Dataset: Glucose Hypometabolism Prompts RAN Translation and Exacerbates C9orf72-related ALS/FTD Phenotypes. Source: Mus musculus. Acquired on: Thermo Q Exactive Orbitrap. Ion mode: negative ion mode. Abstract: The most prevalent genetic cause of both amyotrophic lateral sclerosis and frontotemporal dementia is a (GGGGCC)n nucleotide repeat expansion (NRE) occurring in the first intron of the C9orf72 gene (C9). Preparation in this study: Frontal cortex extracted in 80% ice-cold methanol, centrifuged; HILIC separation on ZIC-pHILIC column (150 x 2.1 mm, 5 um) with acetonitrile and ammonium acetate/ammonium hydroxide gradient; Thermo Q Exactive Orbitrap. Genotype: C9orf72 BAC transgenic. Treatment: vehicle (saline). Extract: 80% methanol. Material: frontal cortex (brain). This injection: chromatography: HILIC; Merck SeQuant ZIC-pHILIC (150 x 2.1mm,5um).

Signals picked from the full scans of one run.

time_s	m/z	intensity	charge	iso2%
502	127.998	3.2e4	-	-
502	326.018	2.9e4	-	-
502	255.012	2.5e4	-	-
502	199.097	2.1e4	-	-
503	220.996	3.2e4	-	-
503	315.032	2.9e4	-	-
503	368.027	2.8e4	-	-
503	232.020	2.5e4	-	-
503	242.966	2.5e4	-	-
503	158.989	2.2e4	-	-
503	158.126	2.1e4	-	-
503	337.014	2.1e4	-	-
505	325.042	1.7e5	1	-
505	319.078	1.5e5	1	-
505	279.059	9.8e4	-	-
505	292.041	5.5e4	-	-
505	343.053	5.4e4	-	-
505	286.024	3.7e4	-	-
505	271.068	3.4e4	-	-
505	357.089	2.8e4	-	-
505	257.078	2.7e4	-	-
505	311.062	2.6e4	-	-
505	463.011	2.5e4	-	-
505	309.015	1.9e4	-	-
505	281.065	1.7e4	-	-
506	150.977	6.0e4	-	-
506	379.977	5.5e4	-	-
506	150.017	4.9e4	-	-
506	152.035	4.7e4	-	-
506	158.910	4.6e4	-	-
506	141.011	3.3e4	-	-
506	155.071	2.9e4	-	-
506	139.051	2.6e4	-	-
506	118.041	2.4e4	-	-
506	111.045	2.0e4	-	-
507	89.046	2.4e5	-	-
507	176.056	5.4e4	-	-
507	321.051	5.2e4	-	-
507	391.020	2.7e4	-	-
507	138.987	2.4e4	-	-
507	140.973	1.7e4	-	-
507	124.988	1.7e4	-	-
507	234.158	1.6e4	-	-
508	189.004	1.5e5	-	-
508	224.023	2.8e4	-	-
508	187.109	2.2e4	-	-
508	227.201	1.8e4	-	-
508	163.061	1.7e4	-	-
508	157.062	1.7e4	-	-
508	201.004	1.6e4	-	-
509	307.043	9.9e4	-	-
509	215.993	6.2e4	-	-
509	302.999	5.5e4	-	-
509	303.997	3.7e4	-	-
509	381.031	2.7e4	-	-
509	163.015	2.3e4	-	-
509	374.044	2.2e4	-	-
509	336.898	2.2e4	-	-
509	364.984	2.1e4	-	-
509	139.007	1.9e4	-	-
511	105.019	2.1e5	-	-
511	347.036	1.3e5	-	-
511	328.975	3.0e4	-	-
511	185.045	2.2e4	-	-
511	138.030	2.1e4	-	-
511	292.031	1.6e4	-	-
512	313.931	1.1e5	-	-
512	131.010	9.3e4	-	-
512	265.030	2.5e4	-	-
512	340.924	2.5e4	-	-
512	135.050	1.9e4	-	-
512	176.035	1.6e4	-	-
512	124.051	1.6e4	-	-
513	302.122	6.0e4	-	-
513	323.037	3.1e4	-	-
513	213.013	2.6e4	-	-
513	183.027	2.4e4	-	-
513	253.093	1.9e4	-	-
513	258.056	1.7e4	-	-
513	116.043	1.6e4	-	-
513	97.029	1.5e4	-	-
514	178.051	2.2e4	-	-
514	329.026	2.1e4	-	-
514	129.092	2.0e4	-	-
514	172.098	1.9e4	-	-
514	157.025	1.5e4	-	-
516	349.125	8.4e4	-	-
516	256.059	5.1e4	-	-
516	223.082	4.4e4	-	-
516	123.989	2.3e4	-	-
516	204.124	2.2e4	-	-
516	185.118	2.0e4	-	-
516	286.078	2.0e4	-	-
516	189.051	2.0e4	-	-
517	206.103	2.1e5	1	-
517	281.107	1.7e5	-	-
517	347.025	1.4e5	-	-
517	175.024	1.1e5	-	-
517	220.082	8.2e4	-	-
517	280.103	7.8e4	-	-
517	308.098	5.9e4	-	-
517	209.066	5.0e4	-	-
517	272.062	4.1e4	-	-
517	189.088	4.1e4	-	-
517	364.052	3.7e4	-	-
517	225.109	3.6e4	-	-
517	177.034	3.5e4	-	-
517	191.039	3.3e4	-	-
517	198.090	3.3e4	-	-
517	303.054	3.1e4	-	-
517	379.099	2.9e4	-	-
517	169.062	2.7e4	-	-
517	140.046	1.9e4	-	-
517	175.013	1.7e4	-	-
517	266.088	1.7e4	-	-
518	194.103	1.6e5	-	-
518	263.097	1.0e5	-	-
518	228.083	4.7e4	-	-
518	195.044	3.6e4	-	-
518	361.089	3.4e4	-	-
518	253.050	3.2e4	-	-
518	89.140	2.2e4	-	-
518	269.075	1.8e4	-	-
518	117.039	1.7e4	-	-
518	271.042	1.6e4	-	-
519	179.056	2.2e5	-	-
519	143.991	9.8e4	-	-
519	343.187	4.9e4	-	-
519	272.026	2.2e4	-	-
519	118.014	1.7e4	-	-
519	177.019	1.6e4	-	-
521	253.031	2.5e5	1	-
521	254.026	2.6e4	-	-
521	169.050	2.0e4	-	-
521	168.066	1.8e4	-	-
521	329.171	1.7e4	-	-
522	146.966	2.1e5	-	-
522	125.900	5.5e4	-	-
522	237.950	4.3e4	-	-
522	249.055	2.5e4	-	-
523	242.051	1.9e5	-	-
523	313.931	1.7e5	-	-
523	300.020	3.6e4	-	-
523	265.044	2.5e4	-	-
523	251.015	1.5e4	-	-
524	256.086	8.0e4	-	-
524	188.972	7.3e4	-	-
524	80.975	6.5e4	-	-
524	236.953	5.1e4	-	-
524	354.083	3.9e4	-	-
524	344.072	3.5e4	-	-
524	330.057	2.5e4	-	-
524	360.130	2.5e4	-	-
524	282.010	2.4e4	-	-
524	284.051	1.8e4	-	-
524	366.993	1.7e4	-	-
524	195.051	1.7e4	-	-
524	263.999	1.7e4	-	-
524	295.920	1.6e4	-	-
526	187.010	1.8e5	1	-
526	248.054	6.4e4	-	-
526	225.061	5.3e4	-	-
526	193.035	4.9e4	-	-
526	383.122	3.7e4	-	-
526	172.994	3.7e4	-	-
526	150.019	3.5e4	-	-
526	372.093	2.9e4	-	-
526	314.930	2.5e4	-	-
526	90.030	1.7e4	-	-
526	211.097	1.6e4	-	-
527	219.014	2.4e5	1	-
527	262.069	1.3e5	-	-
527	218.963	1.2e5	-	-
527	118.918	1.1e5	-	-
527	142.975	6.7e4	-	-
527	354.031	5.7e4	-	-
527	160.977	3.9e4	-	-
527	82.972	3.1e4	-	-
527	84.990	2.8e4	-	-
527	269.013	1.8e4	-	-
528	237.025	3.9e4	-	-
528	284.990	3.7e4	-	-
528	217.029	3.2e4	-	-
528	203.990	2.3e4	-	-
528	242.080	1.7e4	-	-
528	276.054	1.6e4	-	-
528	219.963	1.6e4	-	-
529	338.073	2.1e5	1	-
529	215.033	1.0e5	-	-
529	320.011	7.9e4	-	-
529	203.067	3.6e4	-	-
529	209.004	3.5e4	-	-
529	199.072	3.2e4	-	-
529	225.055	2.3e4	-	-
529	326.109	2.0e4	-	-
529	185.056	2.0e4	-	-
529	141.985	1.9e4	-	-
529	291.007	1.9e4	-	-
529	234.158	1.6e4	-	-
531	159.077	2.2e5	1	-
